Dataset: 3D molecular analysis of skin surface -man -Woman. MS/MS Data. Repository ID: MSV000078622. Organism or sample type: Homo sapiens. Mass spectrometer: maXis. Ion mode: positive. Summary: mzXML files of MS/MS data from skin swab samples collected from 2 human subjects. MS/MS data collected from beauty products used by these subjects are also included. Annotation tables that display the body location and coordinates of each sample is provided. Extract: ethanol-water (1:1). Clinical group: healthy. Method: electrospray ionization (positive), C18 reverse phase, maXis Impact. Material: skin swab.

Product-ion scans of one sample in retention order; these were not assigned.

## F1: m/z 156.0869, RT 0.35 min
(79.877, 0.330)
(87.075, 0.375)
(94.066, 0.312)
(95.061, 0.446)
(104.005, 0.482)
(106.940, 0.357)
(109.045, 0.384)
(110.014, 1.000)
(110.073, 0.795)
(111.020, 0.464)
(111.079, 0.446)
(112.079, 0.384)
(119.016, 0.455)
(128.024, 0.500)
(128.993, 0.295)
(130.014, 0.268)
(131.003, 0.348)
(136.023, 0.304)
(136.929, 0.134)
(137.018, 0.482)
(146.995, 0.455)
(148.112, 0.339)

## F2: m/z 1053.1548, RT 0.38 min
(110.078, 0.277)
(297.068, 0.291)
(356.137, 0.262)
(364.056, 0.298)
(565.952, 0.340)
(566.947, 0.284)
(604.030, 0.340)
(626.938, 0.333)
(677.991, 0.326)
(678.963, 0.277)
(716.803, 0.270)
(728.873, 0.262)
(761.658, 0.284)
(789.981, 0.284)
(837.441, 0.255)
(892.914, 0.262)
(915.353, 0.262)
(922.013, 1.000)
(922.089, 0.262)
(923.005, 0.270)
(1004.429, 0.447)
(1009.892, 0.284)

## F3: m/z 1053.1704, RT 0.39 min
(157.072, 0.198)
(177.091, 0.204)
(206.139, 0.258)
(250.998, 0.240)
(289.049, 0.210)
(452.745, 0.204)
(454.936, 0.204)
(678.975, 0.287)
(720.233, 0.275)
(737.101, 0.287)
(761.576, 0.240)
(762.477, 0.210)
(770.328, 0.216)
(789.986, 0.210)
(853.592, 0.270)
(896.015, 0.263)
(914.282, 0.198)
(922.009, 1.000)
(922.067, 0.317)
(922.883, 0.210)
(923.023, 0.258)
(1050.187, 0.258)

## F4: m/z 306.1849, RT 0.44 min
(113.059, 0.280)
(120.069, 0.257)
(129.064, 0.286)
(143.115, 0.480)
(147.077, 1.000)
(173.133, 0.269)
(175.072, 0.789)
(201.120, 0.366)
(214.977, 0.286)
(219.133, 0.840)
(220.138, 0.280)
(220.158, 0.303)
(221.140, 0.263)
(226.954, 0.280)
(228.976, 0.292)
(229.115, 0.269)
(232.007, 0.286)
(245.074, 0.292)
(270.150, 0.303)
(282.071, 0.274)
(288.150, 0.297)
(289.150, 0.292)

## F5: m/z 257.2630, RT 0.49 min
(102.946, 0.614)
(107.070, 1.000)
(112.088, 0.754)
(116.071, 0.877)
(146.176, 0.263)
(160.914, 0.807)
(167.073, 0.614)
(173.089, 0.702)
(179.043, 0.842)
(195.115, 0.579)
(219.102, 0.439)
(223.061, 0.649)
(230.212, 0.790)
(237.038, 0.632)
(237.240, 0.772)
(238.062, 0.509)
(239.146, 0.912)
(242.142, 0.649)

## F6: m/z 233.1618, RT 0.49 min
(102.056, 0.429)
(132.106, 1.000)
(135.948, 0.461)
(143.118, 0.483)
(143.993, 0.352)
(144.980, 0.571)
(146.042, 0.275)
(159.149, 0.154)
(173.078, 0.407)
(185.898, 0.384)
(189.009, 0.407)
(189.958, 0.593)
(192.166, 0.494)
(192.961, 0.593)
(204.084, 0.494)
(213.001, 0.516)
(216.052, 0.417)
(231.086, 0.362)
(231.163, 0.527)

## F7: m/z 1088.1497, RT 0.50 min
(156.081, 0.407)
(210.198, 0.246)
(235.054, 0.390)
(240.047, 0.365)
(296.118, 0.288)
(372.258, 0.339)
(373.072, 0.254)
(401.485, 0.432)
(436.759, 0.305)
(464.760, 0.424)
(619.991, 0.220)
(772.483, 0.407)
(789.999, 0.593)
(790.060, 0.415)
(827.347, 0.297)
(859.806, 0.237)
(877.572, 0.373)
(922.008, 1.000)
(923.009, 0.365)
(943.852, 0.373)
(947.542, 0.475)
(982.525, 0.237)

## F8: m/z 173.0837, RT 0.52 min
(80.016, 0.648)
(80.987, 1.000)
(110.009, 0.426)
(114.079, 0.555)
(119.011, 0.871)
(155.071, 0.481)
(157.064, 0.518)
(158.004, 0.963)
(158.119, 0.500)
(159.071, 0.444)
(165.067, 0.871)
(171.146, 0.740)

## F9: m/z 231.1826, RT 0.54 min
(75.887, 0.764)
(105.041, 0.570)
(116.072, 0.828)
(119.962, 0.548)
(146.048, 1.000)
(148.098, 0.624)
(151.045, 0.409)
(161.093, 0.409)
(161.962, 0.602)
(169.140, 0.419)
(171.944, 0.441)
(173.016, 0.419)
(176.980, 0.376)
(188.059, 0.398)
(188.116, 0.430)
(191.973, 0.376)
(199.055, 0.624)
(199.097, 0.419)
(209.870, 0.398)
(215.153, 0.624)
(229.118, 0.398)
(229.157, 1.000)

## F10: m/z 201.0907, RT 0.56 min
(114.997, 0.585)
(130.010, 0.415)
(132.101, 1.000)
(139.094, 0.098)
(143.938, 0.358)
(155.113, 0.342)
(158.959, 0.342)
(159.041, 0.065)
(160.959, 0.179)
(161.037, 0.439)
(161.943, 0.293)
(162.077, 0.285)
(163.909, 0.041)
(164.075, 0.374)
(170.977, 0.382)
(173.912, 0.293)
(175.003, 0.236)
(182.960, 0.301)
(183.041, 0.260)
(185.082, 0.358)
(185.936, 0.317)
(199.094, 0.325)

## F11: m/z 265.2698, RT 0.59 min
(125.128, 0.330)
(127.144, 0.691)
(140.063, 0.423)
(167.972, 0.371)
(171.058, 0.278)
(203.135, 0.361)
(204.030, 0.454)
(208.132, 0.361)
(217.075, 0.381)
(219.023, 0.381)
(221.035, 1.000)
(221.951, 0.340)
(227.068, 0.495)
(228.035, 0.567)
(236.949, 0.299)
(237.035, 0.505)
(246.041, 0.516)
(248.096, 0.433)
(263.260, 0.546)

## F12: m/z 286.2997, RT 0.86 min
(123.117, 0.745)
(138.091, 0.823)
(173.099, 0.725)
(180.957, 0.569)
(185.147, 0.647)
(203.990, 0.804)
(211.108, 0.667)
(225.242, 1.000)
(226.075, 0.745)
(226.996, 0.628)
(229.178, 0.706)
(243.050, 0.667)
(243.177, 0.863)
(243.221, 0.608)
(244.990, 0.765)
(265.259, 0.490)
(265.908, 0.471)
(266.216, 0.863)
(266.252, 0.745)
(267.022, 0.843)
(267.159, 0.490)
(276.794, 0.922)

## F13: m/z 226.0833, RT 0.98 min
(98.967, 0.661)
(111.022, 1.000)
(111.119, 0.800)
(117.937, 0.338)
(118.940, 0.415)
(124.974, 0.523)
(129.027, 0.539)
(130.999, 0.600)
(132.087, 0.646)
(141.961, 0.646)
(142.958, 0.708)
(151.035, 0.800)
(179.144, 0.277)
(183.113, 0.446)
(187.996, 0.723)
(189.059, 0.692)
(209.058, 0.677)
(209.190, 0.569)
(223.984, 0.569)
(224.088, 0.569)

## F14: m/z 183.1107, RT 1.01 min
(82.944, 0.355)
(91.053, 0.310)
(97.864, 0.265)
(112.957, 0.265)
(119.083, 0.335)
(124.051, 0.445)
(125.066, 0.561)
(126.000, 0.284)
(128.084, 0.239)
(128.993, 0.252)
(141.960, 1.000)
(144.993, 0.245)
(155.031, 0.374)
(159.134, 0.271)
(164.120, 0.361)
(165.060, 0.258)
(165.095, 0.284)
(166.100, 0.297)
(167.068, 0.484)
(167.094, 0.284)
(171.040, 0.265)
(181.077, 0.607)

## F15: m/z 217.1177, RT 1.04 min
(128.993, 0.494)
(133.036, 0.506)
(156.143, 0.409)
(174.991, 1.000)
(183.135, 0.441)
(185.985, 0.538)
(196.065, 0.570)

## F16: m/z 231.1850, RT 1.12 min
(116.065, 0.882)
(116.086, 0.745)
(118.089, 0.647)
(128.952, 0.922)
(131.058, 0.647)
(132.110, 0.980)
(144.017, 0.667)
(146.044, 0.667)
(183.115, 0.764)
(185.161, 0.764)
(186.958, 0.725)
(191.904, 0.862)
(197.021, 0.667)
(200.055, 0.882)
(203.175, 0.902)
(204.081, 0.764)
(208.963, 0.725)
(213.163, 0.882)
(215.071, 0.804)
(229.123, 1.000)
(229.160, 0.667)
(229.211, 0.862)

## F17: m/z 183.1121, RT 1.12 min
(94.980, 0.343)
(97.966, 0.543)
(105.033, 0.629)
(113.964, 1.000)
(122.099, 0.629)
(124.051, 0.457)
(129.844, 0.657)
(142.965, 0.343)
(153.055, 0.614)
(155.105, 0.814)
(159.963, 0.486)
(165.057, 0.586)
(165.088, 0.472)
(176.837, 0.629)
(181.072, 0.871)

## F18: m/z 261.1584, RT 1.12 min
(98.936, 0.402)
(130.091, 1.000)
(159.091, 0.521)
(190.045, 0.424)
(212.096, 0.576)
(213.123, 0.489)
(220.099, 0.120)
(225.993, 0.532)
(244.120, 0.369)
(245.078, 0.576)
(246.125, 0.369)

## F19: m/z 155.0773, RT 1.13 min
(110.070, 0.678)
(136.076, 1.000)
(136.097, 0.644)
(153.144, 0.780)

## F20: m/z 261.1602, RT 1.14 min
(92.891, 0.107)
(105.065, 0.331)
(110.978, 0.322)
(115.057, 0.322)
(115.095, 0.058)
(117.057, 0.430)
(132.104, 1.000)
(133.102, 0.446)
(146.996, 0.347)
(166.975, 0.372)
(167.951, 0.289)
(173.013, 0.223)
(174.072, 0.256)
(191.970, 0.124)
(198.114, 0.785)
(202.973, 0.339)
(205.097, 0.223)
(237.029, 0.430)
(244.078, 0.289)
(244.123, 0.339)
(245.071, 0.273)

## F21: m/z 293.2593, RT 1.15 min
(91.999, 0.492)
(133.098, 0.369)
(134.999, 0.205)
(142.119, 0.320)
(158.116, 0.435)
(160.134, 1.000)
(161.138, 0.361)
(180.923, 0.270)
(183.103, 0.451)
(205.111, 0.189)
(214.091, 0.426)
(228.023, 0.287)
(250.903, 0.385)
(251.105, 0.353)
(254.872, 0.402)
(273.076, 0.279)
(273.224, 0.336)
(275.217, 0.369)
(277.116, 0.148)
(291.204, 0.279)

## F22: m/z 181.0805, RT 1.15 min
(97.964, 0.536)
(113.962, 0.452)
(120.043, 0.572)
(124.053, 0.452)
(133.013, 0.238)
(139.983, 0.476)
(140.947, 0.452)
(141.962, 1.000)
(145.933, 0.452)
(165.026, 0.631)

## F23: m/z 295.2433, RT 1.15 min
(83.110, 0.279)
(89.094, 0.323)
(98.954, 0.243)
(136.074, 0.228)
(154.049, 0.537)
(160.136, 1.000)
(161.133, 0.323)
(177.087, 0.213)
(181.156, 0.265)
(183.093, 0.640)
(220.102, 0.279)
(228.065, 0.250)
(249.075, 0.243)
(257.244, 0.493)
(274.897, 0.088)
(290.878, 0.198)
(293.242, 0.559)

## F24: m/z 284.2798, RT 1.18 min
(97.064, 0.621)
(117.072, 0.576)
(131.003, 0.485)
(163.084, 0.621)
(188.072, 0.621)
(223.133, 0.667)
(224.136, 0.909)
(234.962, 0.485)
(237.004, 0.742)
(239.129, 0.894)
(243.233, 1.000)
(245.096, 0.227)
(255.931, 0.333)
(265.240, 0.500)
(265.266, 0.424)
(282.101, 0.621)
(282.127, 0.485)
(282.218, 0.273)

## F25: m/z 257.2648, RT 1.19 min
(130.996, 0.736)
(166.177, 0.453)
(196.996, 0.792)
(207.131, 1.000)
(216.058, 0.811)
(218.105, 0.736)
(220.217, 0.641)
(227.915, 0.849)
(228.970, 0.094)
(237.222, 0.434)
(239.142, 0.773)
(255.123, 0.660)

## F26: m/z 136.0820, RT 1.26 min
(109.078, 0.207)
(113.962, 0.621)
(118.067, 1.000)
(119.977, 0.500)
(134.103, 0.431)

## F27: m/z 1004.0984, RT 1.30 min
(217.078, 0.317)
(228.131, 0.586)
(297.154, 0.279)
(401.397, 0.404)
(592.877, 0.317)
(689.119, 0.414)
(742.769, 0.289)
(775.933, 0.471)
(800.618, 0.433)
(826.873, 0.414)
(839.014, 0.461)
(848.877, 0.317)
(879.059, 0.433)
(883.993, 0.404)
(941.115, 0.327)
(943.991, 1.000)
(944.006, 0.894)
(944.654, 0.308)
(945.020, 0.750)
(947.034, 0.404)
(958.423, 0.385)
(960.624, 0.240)

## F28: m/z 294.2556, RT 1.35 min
(98.100, 0.272)
(141.115, 0.352)
(158.114, 0.272)
(160.134, 1.000)
(161.141, 0.228)
(162.138, 0.241)
(177.089, 0.259)
(183.101, 0.235)
(196.123, 0.358)
(211.140, 0.222)
(223.924, 0.216)
(226.738, 0.265)
(235.048, 0.210)
(235.106, 0.253)
(237.130, 0.235)
(239.135, 0.235)
(249.075, 0.296)
(256.042, 0.278)
(271.791, 0.210)
(277.117, 0.247)
(278.991, 0.352)
(292.115, 0.204)

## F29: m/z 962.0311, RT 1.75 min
(247.013, 0.149)
(300.105, 0.260)
(467.153, 0.171)
(525.952, 0.033)
(536.271, 0.033)
(542.181, 0.204)
(571.035, 0.171)
(603.121, 0.149)
(618.689, 0.138)
(636.140, 0.138)
(690.923, 0.166)
(695.996, 0.166)
(701.915, 0.155)
(753.077, 0.238)
(782.834, 0.210)
(827.897, 0.110)
(840.797, 0.227)
(919.917, 0.199)
(956.003, 0.249)
(956.052, 0.116)
(957.819, 0.116)
(959.986, 1.000)

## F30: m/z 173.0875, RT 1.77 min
(103.732, 0.106)
(116.984, 0.915)
(160.059, 1.000)
